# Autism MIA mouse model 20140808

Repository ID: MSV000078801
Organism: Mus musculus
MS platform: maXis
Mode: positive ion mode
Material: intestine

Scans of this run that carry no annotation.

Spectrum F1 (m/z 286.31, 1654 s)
moz <- c(286.31, 268.34, 268.30, 245.90, 242.93, 239.92, 206.88, 203.07, 202.41, 197.13)
relInt <- c(100, 36, 87, 27, 28, 26, 29, 28, 26, 29)

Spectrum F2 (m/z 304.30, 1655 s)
moz <- c(304.36, 304.31, 283.13, 282.64, 266.66, 263.91, 241.98, 231.98, 222.04, 95.09)
relInt <- c(38, 100, 34, 32, 41, 36, 32, 34, 35, 35)

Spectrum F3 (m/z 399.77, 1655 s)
moz <- c(387.77, 387.28, 377.76, 357.24, 339.23, 311.18, 299.14, 284.91, 259.65, 173.64)
relInt <- c(38, 33, 100, 35, 46, 43, 46, 32, 34, 34)

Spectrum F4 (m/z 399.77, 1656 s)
moz <- c(387.77, 381.34, 378.25, 377.76, 366.50, 355.89, 343.11, 339.64, 299.16, 62.47)
relInt <- c(64, 100, 64, 64, 79, 65, 74, 65, 65, 78)

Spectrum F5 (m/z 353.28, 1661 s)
moz <- c(343.29, 332.39, 330.09, 306.89, 294.22, 276.95, 265.27, 264.27, 184.07, 84.75)
relInt <- c(47, 44, 43, 47, 45, 65, 59, 100, 62, 42)

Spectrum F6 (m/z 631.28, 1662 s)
moz <- c(603.24, 393.36, 347.16, 346.16, 345.15, 339.20, 297.19, 166.04, 162.09, 129.53)
relInt <- c(32, 43, 30, 45, 100, 30, 37, 39, 37, 30)

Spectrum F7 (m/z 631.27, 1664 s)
moz <- c(554.26, 552.43, 543.80, 489.21, 368.80, 345.15, 314.85, 299.14, 271.12, 204.09)
relInt <- c(18, 17, 26, 20, 20, 100, 18, 17, 22, 16)

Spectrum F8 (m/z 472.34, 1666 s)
moz <- c(472.34, 446.87, 429.27, 411.15, 329.22, 324.88, 317.16, 299.17, 291.64, 179.14)
relInt <- c(77, 81, 96, 82, 100, 89, 91, 89, 91, 79)

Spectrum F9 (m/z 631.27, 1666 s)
moz <- c(624.38, 609.97, 600.26, 556.51, 447.86, 395.40, 386.18, 346.14, 345.15, 106.38)
relInt <- c(38, 29, 39, 30, 55, 39, 31, 100, 95, 29)

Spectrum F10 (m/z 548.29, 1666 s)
moz <- c(548.29, 487.95, 472.48, 464.78, 456.85, 454.32, 442.51, 361.25, 360.82, 341.33)
relInt <- c(100, 42, 48, 43, 46, 50, 47, 51, 45, 40)

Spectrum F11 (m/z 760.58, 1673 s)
moz <- c(760.60, 760.29, 758.58, 739.19, 699.73, 624.50, 621.46, 185.07, 184.07, 140.12)
relInt <- c(74, 19, 37, 16, 17, 19, 17, 18, 100, 17)

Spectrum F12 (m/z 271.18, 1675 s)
moz <- c(271.19, 269.13, 248.94, 238.48, 237.12, 236.44, 221.15, 216.42, 212.91, 208.89)
relInt <- c(62, 49, 44, 46, 46, 52, 100, 44, 47, 50)

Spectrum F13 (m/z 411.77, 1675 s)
moz <- c(381.28, 380.27, 375.88, 357.23, 351.07, 340.24, 322.21, 321.22, 174.99, 149.54)
relInt <- c(66, 72, 62, 61, 66, 58, 59, 100, 63, 61)

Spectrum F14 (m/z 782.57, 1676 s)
moz <- c(782.62, 782.57, 780.54, 778.55, 693.72, 665.71, 623.28, 466.83, 184.07, 170.22)
relInt <- c(20, 30, 22, 24, 20, 27, 22, 22, 100, 23)

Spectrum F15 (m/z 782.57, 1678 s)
moz <- c(782.57, 735.66, 734.94, 731.37, 599.51, 589.93, 521.27, 184.07, 184.04, 162.23)
relInt <- c(31, 24, 22, 29, 42, 20, 20, 100, 27, 28)

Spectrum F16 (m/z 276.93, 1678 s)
moz <- c(275.15, 264.19, 256.61, 253.94, 251.93, 249.93, 242.11, 234.96, 210.95, 194.13)
relInt <- c(34, 38, 38, 37, 30, 30, 33, 100, 30, 32)

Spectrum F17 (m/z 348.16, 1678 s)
moz <- c(345.91, 345.53, 307.55, 298.38, 294.10, 293.65, 292.73, 284.14, 261.16, 260.15)
relInt <- c(43, 46, 46, 43, 43, 42, 53, 46, 43, 100)

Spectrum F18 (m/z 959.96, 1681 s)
moz <- c(959.95, 904.05, 870.62, 860.81, 838.03, 745.23, 719.17, 598.81, 583.50, 476.00)
relInt <- c(100, 29, 31, 25, 30, 27, 27, 24, 25, 26)

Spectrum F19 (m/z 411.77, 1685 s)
moz <- c(386.25, 380.29, 367.14, 341.85, 340.23, 339.22, 329.46, 322.23, 271.67, 201.60)
relInt <- c(41, 43, 39, 38, 43, 100, 38, 57, 38, 45)

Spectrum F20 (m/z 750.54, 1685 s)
moz <- c(748.53, 702.80, 675.69, 638.86, 631.76, 614.76, 461.18, 388.28, 364.25, 356.60)
relInt <- c(34, 43, 42, 34, 40, 34, 100, 38, 59, 35)

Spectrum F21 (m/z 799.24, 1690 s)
moz <- c(710.74, 642.23, 641.22, 623.22, 538.52, 489.14, 356.10, 355.09, 337.09, 228.12)
relInt <- c(26, 51, 100, 56, 26, 30, 26, 36, 51, 27)

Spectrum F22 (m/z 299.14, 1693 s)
moz <- c(299.17, 290.85, 278.45, 261.14, 252.94, 234.91, 232.62, 214.92, 206.97, 194.91)
relInt <- c(62, 64, 63, 57, 59, 58, 58, 100, 57, 82)

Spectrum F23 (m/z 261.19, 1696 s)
moz <- c(261.20, 261.17, 239.93, 227.96, 221.95, 212.64, 199.91, 182.94, 162.93, 119.73)
relInt <- c(100, 47, 41, 38, 35, 40, 36, 31, 40, 33)

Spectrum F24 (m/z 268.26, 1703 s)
moz <- c(247.42, 238.04, 235.67, 222.49, 221.92, 214.64, 212.64, 212.14, 137.08, 137.05)
relInt <- c(49, 50, 43, 48, 43, 52, 50, 100, 42, 48)

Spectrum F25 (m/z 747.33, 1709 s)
moz <- c(747.57, 652.04, 498.28, 462.19, 461.19, 361.27, 341.15, 300.14, 241.13, 184.06)
relInt <- c(52, 40, 40, 79, 100, 40, 44, 40, 44, 67)

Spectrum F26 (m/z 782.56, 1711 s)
moz <- c(782.55, 722.63, 704.39, 494.97, 431.37, 185.07, 184.07, 150.49, 146.98, 76.39)
relInt <- c(21, 18, 17, 17, 23, 20, 100, 16, 16, 16)

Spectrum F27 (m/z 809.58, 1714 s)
moz <- c(766.69, 763.96, 688.01, 674.71, 650.79, 625.50, 465.25, 343.18, 203.03, 184.07)
relInt <- c(38, 48, 35, 32, 32, 59, 33, 32, 31, 100)

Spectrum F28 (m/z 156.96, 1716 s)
moz <- c(151.99, 142.98, 139.07, 134.98, 133.98, 124.97, 124.50, 106.03, 104.99, 88.58)
relInt <- c(55, 50, 66, 43, 100, 49, 39, 40, 39, 50)

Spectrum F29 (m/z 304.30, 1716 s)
moz <- c(304.30, 284.08, 279.89, 277.91, 267.15, 263.90, 249.31, 227.90, 220.07, 158.98)
relInt <- c(95, 67, 76, 83, 67, 100, 86, 67, 70, 80)

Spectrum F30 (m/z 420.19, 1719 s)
moz <- c(420.17, 382.86, 373.94, 371.28, 336.91, 321.21, 320.92, 273.40, 142.56, 110.24)
relInt <- c(61, 55, 56, 100, 54, 55, 53, 59, 55, 59)
